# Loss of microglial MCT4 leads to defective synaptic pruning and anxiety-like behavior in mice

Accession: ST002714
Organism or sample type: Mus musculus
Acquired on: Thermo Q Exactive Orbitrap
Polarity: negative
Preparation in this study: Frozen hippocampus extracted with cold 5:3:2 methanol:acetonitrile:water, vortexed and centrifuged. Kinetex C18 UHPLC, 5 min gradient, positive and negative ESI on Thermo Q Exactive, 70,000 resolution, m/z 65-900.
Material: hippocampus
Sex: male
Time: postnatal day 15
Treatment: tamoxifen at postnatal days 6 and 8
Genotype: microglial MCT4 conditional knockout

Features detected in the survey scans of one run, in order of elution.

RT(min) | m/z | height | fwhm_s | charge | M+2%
0.43 | 123.044 | 2.9e3 | 6 | - | -
0.44 | 208.960 | 6.6e3 | 12 | - | -
0.44 | 159.014 | 5.5e3 | 14 | - | -
0.44 | 121.940 | 5.2e3 | 21 | - | -
0.44 | 152.970 | 5.2e3 | 11 | - | -
0.44 | 142.981 | 4.6e3 | 27 | - | -
0.44 | 90.922 | 3.6e3 | 12 | - | -
0.44 | 159.066 | 3.2e3 | 17 | - | -
0.44 | 157.068 | 3.0e3 | 4 | - | -
0.44 | 147.066 | 2.9e3 | 5 | - | -
0.45 | 76.968 | 5.2e4 | 5 | - | -
0.45 | 207.941 | 1.9e4 | 27 | - | -
0.45 | 172.993 | 1.6e4 | 10 | - | -
0.45 | 197.903 | 8.3e3 | 27 | - | -
0.45 | 109.940 | 5.6e3 | 21 | - | -
0.45 | 108.922 | 5.3e3 | 9 | - | -
0.45 | 270.975 | 4.4e3 | 6 | - | -
0.45 | 274.883 | 3.4e3 | 4 | - | -
0.45 | 133.922 | 3.3e3 | 6 | - | -
0.45 | 209.900 | 3.0e3 | 4 | - | -
0.46 | 193.926 | 8.5e3 | 20 | - | -
0.46 | 222.976 | 8.4e3 | 10 | - | -
0.46 | 192.928 | 5.8e3 | 16 | - | -
0.46 | 228.964 | 4.7e3 | 15 | - | -
0.46 | 93.945 | 4.4e3 | 22 | - | -
0.46 | 198.965 | 3.4e3 | 2 | - | -
0.46 | 102.932 | 2.9e3 | 6 | - | -
0.47 | 90.970 | 3.2e4 | 8 | - | -
0.47 | 187.009 | 2.1e4 | 14 | - | -
0.47 | 150.937 | 8.4e3 | 7 | - | -
0.47 | 189.974 | 5.9e3 | 7 | - | -
0.47 | 172.885 | 4.8e3 | 9 | - | -
0.47 | 180.965 | 4.6e3 | 9 | - | -
0.47 | 179.056 | 3.8e3 | 3 | - | -
0.47 | 194.960 | 3.5e3 | 20 | - | -
0.47 | 206.979 | 3.4e3 | 7 | - | -
0.48 | 160.976 | 7.5e4 | 7 | - | -
0.48 | 174.954 | 6.9e4 | 12 | - | -
0.48 | 146.960 | 6.0e4 | 9 | - | -
0.48 | 118.965 | 3.2e4 | 10 | - | -
0.48 | 201.025 | 2.4e4 | 12 | - | -
0.48 | 168.947 | 1.7e4 | 12 | - | -
0.48 | 196.943 | 1.5e4 | 10 | - | -
0.48 | 224.938 | 1.2e4 | 8 | - | -
0.48 | 218.006 | 1.2e4 | 6 | - | -
0.48 | 210.958 | 1.1e4 | 9 | - | -
0.48 | 116.923 | 6.9e3 | 9 | - | -
0.48 | 144.998 | 6.7e3 | 9 | - | -
0.48 | 158.977 | 6.3e3 | 14 | - | -
0.48 | 130.982 | 5.0e3 | 6 | - | -
0.48 | 252.969 | 4.7e3 | 8 | - | -
0.48 | 214.948 | 4.4e3 | 6 | - | -
0.48 | 200.910 | 3.8e3 | 23 | - | -
0.48 | 91.920 | 3.2e3 | 6 | - | -
0.48 | 108.027 | 3.2e3 | 9 | - | -
0.48 | 248.883 | 3.2e3 | 9 | - | -
0.49 | 238.954 | 1.3e4 | 8 | - | -
0.49 | 80.000 | 6.4e3 | 5 | - | -
0.49 | 236.992 | 4.3e3 | 13 | - | -
0.49 | 199.918 | 4.1e3 | 14 | - | -
0.49 | 83.000 | 3.4e3 | 14 | - | -
0.49 | 84.989 | 6.4e4 | 2 | - | -
0.49 | 174.991 | 4.4e4 | 7 | - | -
0.49 | 132.980 | 3.3e4 | 9 | - | -
0.49 | 194.981 | 3.9e3 | 11 | - | -
0.49 | 178.932 | 3.4e3 | 5 | - | -
0.49 | 139.014 | 2.9e3 | 7 | - | -
0.50 | 342.044 | 7.2e4 | 2 | - | -
0.50 | 216.853 | 2.9e4 | 2 | - | -
0.50 | 341.029 | 2.6e4 | 2 | - | -
0.50 | 172.060 | 2.1e4 | 2 | - | -
0.51 | 216.051 | 7.0e4 | 3 | - | -
0.51 | 370.056 | 4.3e4 | 2 | - | -
0.51 | 240.051 | 3.3e4 | 2 | - | -
0.51 | 244.046 | 2.3e4 | 3 | - | -
0.51 | 128.526 | 1.8e4 | 2 | - | -
0.52 | 500.113 | 8.2e4 | 1 | - | -
0.52 | 353.004 | 7.5e4 | 2 | - | -
0.52 | 175.997 | 6.3e4 | 2 | - | -
0.52 | 201.561 | 6.0e4 | 2 | - | -
0.52 | 200.055 | 5.6e4 | 2 | - | -
0.52 | 607.173 | 5.2e4 | 2 | - | -
0.52 | 289.067 | 5.1e4 | 2 | - | -
0.52 | 462.066 | 4.6e4 | 2 | - | -
0.52 | 404.130 | 4.3e4 | 2 | - | -
0.52 | 159.984 | 2.2e4 | 3 | - | -
0.52 | 155.045 | 1.8e4 | 2 | - | -
0.52 | 121.518 | 1.6e4 | 2 | - | -
0.52 | 130.533 | 1.2e4 | 2 | - | -
0.52 | 257.993 | 8.6e4 | 2 | - | -
0.52 | 242.027 | 8.5e4 | 2 | - | -
0.52 | 478.131 | 6.7e4 | 2 | - | -
0.52 | 247.057 | 6.7e4 | 2 | - | -
0.52 | 151.538 | 5.1e4 | 2 | - | -
0.52 | 271.971 | 4.5e4 | 2 | - | -
0.52 | 256.043 | 4.4e4 | 2 | - | -
0.52 | 205.035 | 3.7e4 | 4 | - | -
0.52 | 290.979 | 3.3e4 | 2 | - | -
0.52 | 376.042 | 3.0e4 | 2 | - | -
0.52 | 405.008 | 3.0e4 | 1 | - | -
